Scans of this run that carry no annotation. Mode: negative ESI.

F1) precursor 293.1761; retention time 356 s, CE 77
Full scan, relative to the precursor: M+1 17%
71.0142: 6%
115.1254: 4%
127.1157: 3%
192.1159: 12%
193.1595: 9%
220.1473: 53%
221.1548: 100%
236.1058: 59%

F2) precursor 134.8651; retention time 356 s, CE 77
76.2606: 2%
88.2897: 1%
91.4785: 2%
134.8656: 100%

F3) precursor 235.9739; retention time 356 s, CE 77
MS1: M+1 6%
59.0139: 100%
105.1328: 9%
106.0751: 7%
192.1158: 12%

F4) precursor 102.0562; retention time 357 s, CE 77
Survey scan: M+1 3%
50.5789: 13%
102.0564: 100%

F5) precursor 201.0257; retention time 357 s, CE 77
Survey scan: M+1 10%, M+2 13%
59.0139: 100%
157.0360: 7%
201.0255: 8%

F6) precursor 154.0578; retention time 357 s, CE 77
47.9995: 100%

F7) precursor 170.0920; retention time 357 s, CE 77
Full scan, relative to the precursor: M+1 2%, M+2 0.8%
72.0092: 41%
97.0751: 8%
109.0760: 16%
153.0657: 100%
170.0924: 54%

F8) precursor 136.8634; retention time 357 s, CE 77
52.9785: 5%
69.9021: 5%
90.0960: 7%
94.9815: 5%
136.8630: 100%

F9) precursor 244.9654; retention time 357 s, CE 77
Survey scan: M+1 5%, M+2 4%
59.0139: 100%
91.8980: 20%
153.8760: 18%
192.7804: 18%

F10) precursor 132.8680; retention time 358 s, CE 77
42.7074: 2%
50.6291: 2%
61.7697: 2%
132.8681: 100%

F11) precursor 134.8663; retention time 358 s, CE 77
40.2578: 2%
44.8799: 2%
51.8887: 2%
91.8179: 2%
92.5603: 2%
130.4716: 1%
130.7729: 2%
134.8656: 100%

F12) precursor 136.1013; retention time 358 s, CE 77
58.1782: 14%
75.1537: 13%
92.6863: 14%
136.1007: 100%

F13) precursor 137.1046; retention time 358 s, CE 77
136.8629: 9%
137.1047: 100%
137.1321: 1%

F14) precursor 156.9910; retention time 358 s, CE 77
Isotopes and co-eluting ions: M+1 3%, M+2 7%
53.2153: 5%
59.0139: 100%
73.5359: 5%
94.4998: 7%
105.3521: 6%
123.3023: 5%

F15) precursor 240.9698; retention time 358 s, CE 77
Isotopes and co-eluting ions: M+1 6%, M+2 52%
55.8245: 5%
59.0139: 100%
97.5321: 6%
105.2562: 6%
116.5592: 7%
211.7273: 7%

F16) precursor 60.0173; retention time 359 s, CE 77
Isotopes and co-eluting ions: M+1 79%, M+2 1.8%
59.0140: 1%
60.0173: 100%

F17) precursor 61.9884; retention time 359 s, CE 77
45.9935: 7%
61.9885: 100%

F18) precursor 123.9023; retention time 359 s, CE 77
43.1953: 6%
48.3414: 5%
56.8108: 6%
123.9023: 100%

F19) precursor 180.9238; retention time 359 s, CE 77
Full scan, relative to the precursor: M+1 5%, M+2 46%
48.6539: 23%
59.7637: 23%
78.2171: 28%
81.8367: 24%
83.0253: 100%
113.3430: 28%
160.1348: 28%
180.9248: 39%

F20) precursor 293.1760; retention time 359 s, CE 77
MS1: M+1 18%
71.0143: 6%
136.0903: 5%
192.1161: 12%
193.1604: 13%
220.1470: 64%
221.1549: 100%
236.1052: 58%

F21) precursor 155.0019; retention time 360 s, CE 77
49.2712: 81%
49.3023: 91%
52.2927: 85%
120.6744: 86%
137.0367: 100%

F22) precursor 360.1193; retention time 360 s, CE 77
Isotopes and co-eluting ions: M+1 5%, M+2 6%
71.0320: 87%
93.9280: 94%
128.9363: 85%
215.0999: 100%
282.2454: 94%
351.8140: 93%

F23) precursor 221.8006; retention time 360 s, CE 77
88.3718: 14%
91.3242: 12%
108.3239: 12%
123.9021: 100%
125.3625: 11%
131.3792: 12%
155.6898: 12%
169.6236: 10%
174.8806: 10%

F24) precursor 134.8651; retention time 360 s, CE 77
41.5057: 2%
43.3860: 2%
78.4490: 1%
134.8657: 100%

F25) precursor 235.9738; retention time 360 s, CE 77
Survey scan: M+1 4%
59.0139: 100%
161.8037: 6%
192.1160: 8%

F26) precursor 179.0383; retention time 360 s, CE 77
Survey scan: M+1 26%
44.8301: 95%
45.5828: 85%
54.5153: 78%
68.5834: 93%
71.1340: 100%
98.5290: 82%
143.2956: 88%

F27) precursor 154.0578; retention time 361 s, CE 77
47.9995: 100%
154.0577: 5%

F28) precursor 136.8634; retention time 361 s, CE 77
46.0015: 5%
88.8921: 4%
136.8631: 100%

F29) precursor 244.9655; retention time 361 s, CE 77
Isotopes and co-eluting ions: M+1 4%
56.0504: 13%
59.0138: 100%
82.8863: 14%
219.0601: 16%

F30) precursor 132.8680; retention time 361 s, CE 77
40.0682: 2%
48.7318: 1%
132.8681: 100%

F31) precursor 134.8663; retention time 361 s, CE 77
50.0482: 2%
52.9345: 1%
53.3773: 2%
134.8656: 100%

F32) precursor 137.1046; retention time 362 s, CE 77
88.0810: 1%
93.0344: 1%
112.1513: 1%
137.1047: 100%

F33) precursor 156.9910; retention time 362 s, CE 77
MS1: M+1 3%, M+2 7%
46.9659: 5%
59.0139: 100%
73.9855: 6%

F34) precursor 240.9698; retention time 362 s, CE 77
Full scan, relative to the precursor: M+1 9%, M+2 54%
59.0140: 100%
101.0522: 5%
156.1253: 6%

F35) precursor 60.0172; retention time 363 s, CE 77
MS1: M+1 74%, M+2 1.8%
60.0173: 100%

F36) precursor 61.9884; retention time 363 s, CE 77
45.9935: 8%
61.9885: 100%

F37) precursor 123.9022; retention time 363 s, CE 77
45.4531: 5%
47.9370: 7%
49.7545: 6%
73.4308: 7%
78.9313: 6%
84.4251: 6%
109.2033: 7%
123.9022: 100%

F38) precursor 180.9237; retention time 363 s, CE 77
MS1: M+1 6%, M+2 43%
83.0253: 100%
86.0363: 12%
98.1226: 12%
112.9226: 14%
180.9230: 12%

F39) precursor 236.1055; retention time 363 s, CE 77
59.0140: 100%
110.0606: 6%
154.0575: 8%
177.0915: 6%
192.1166: 8%
236.1055: 13%

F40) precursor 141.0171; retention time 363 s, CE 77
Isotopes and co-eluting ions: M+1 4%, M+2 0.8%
59.0139: 100%

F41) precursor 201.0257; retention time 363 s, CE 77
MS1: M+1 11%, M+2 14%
59.0139: 100%
157.0363: 4%
201.0264: 4%

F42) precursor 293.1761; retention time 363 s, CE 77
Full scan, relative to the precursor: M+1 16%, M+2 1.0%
71.0139: 5%
192.1161: 8%
193.1607: 5%
220.1471: 57%
221.1549: 100%
236.0750: 4%
236.1056: 64%

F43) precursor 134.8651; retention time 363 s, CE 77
48.1125: 1%
62.7212: 1%
89.5672: 1%
134.8656: 100%

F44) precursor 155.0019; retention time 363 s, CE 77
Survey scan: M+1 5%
42.0017: 79%
48.9506: 77%
48.9991: 100%
66.0646: 67%

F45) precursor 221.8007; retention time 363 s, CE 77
53.3669: 12%
75.2263: 12%
80.2346: 12%
82.7616: 10%
123.9023: 100%
221.8018: 14%

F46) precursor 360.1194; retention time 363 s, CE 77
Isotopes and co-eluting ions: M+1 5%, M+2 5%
81.8768: 90%
91.0639: 100%
94.0550: 89%
311.9535: 90%

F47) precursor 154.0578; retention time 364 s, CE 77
47.9995: 100%
154.0580: 6%

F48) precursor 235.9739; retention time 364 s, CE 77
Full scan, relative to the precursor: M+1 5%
59.0139: 100%
79.9873: 5%
154.0583: 14%
191.9832: 6%
192.1170: 8%

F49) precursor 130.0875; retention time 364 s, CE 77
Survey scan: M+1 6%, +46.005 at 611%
92.8701: 7%
130.0877: 100%

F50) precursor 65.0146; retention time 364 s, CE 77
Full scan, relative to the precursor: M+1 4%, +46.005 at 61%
56.1006: 9%
65.0147: 100%

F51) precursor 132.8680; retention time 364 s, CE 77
57.0347: 2%
68.9692: 2%
72.9154: 2%
132.8680: 100%

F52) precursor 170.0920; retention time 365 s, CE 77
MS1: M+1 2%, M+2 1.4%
72.0093: 44%
82.5509: 10%
153.0654: 100%
170.0925: 55%

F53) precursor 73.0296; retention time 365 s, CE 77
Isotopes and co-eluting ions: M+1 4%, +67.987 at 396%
73.0296: 100%

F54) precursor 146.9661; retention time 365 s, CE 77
45.9936: 6%
61.9885: 100%
71.0505: 8%

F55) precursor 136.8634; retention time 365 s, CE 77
93.0347: 16%
122.7800: 6%
136.8629: 100%

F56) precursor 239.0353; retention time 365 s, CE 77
61.9885: 100%
64.2305: 7%
67.4099: 7%

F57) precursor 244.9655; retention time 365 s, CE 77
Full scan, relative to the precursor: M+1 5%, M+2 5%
59.0139: 100%
92.8170: 17%
99.4179: 16%
104.0787: 16%
202.0493: 15%

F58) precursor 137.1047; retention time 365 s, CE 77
55.9093: 1%
93.0346: 2%
137.1048: 100%

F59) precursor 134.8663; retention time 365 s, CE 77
45.0278: 2%
57.9114: 2%
117.9840: 2%
134.8656: 100%

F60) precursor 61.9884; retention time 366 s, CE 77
45.9935: 6%
61.9885: 100%

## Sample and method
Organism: Escherichia coli
MS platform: Thermo Orbitrap Exploris 240
Preparation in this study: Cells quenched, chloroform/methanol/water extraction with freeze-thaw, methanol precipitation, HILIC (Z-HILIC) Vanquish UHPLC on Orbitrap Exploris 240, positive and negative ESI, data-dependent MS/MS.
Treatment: untreated growth control
Strain: clinical isolate
Time: 4 h
Material: bacterial cell pellet
Project: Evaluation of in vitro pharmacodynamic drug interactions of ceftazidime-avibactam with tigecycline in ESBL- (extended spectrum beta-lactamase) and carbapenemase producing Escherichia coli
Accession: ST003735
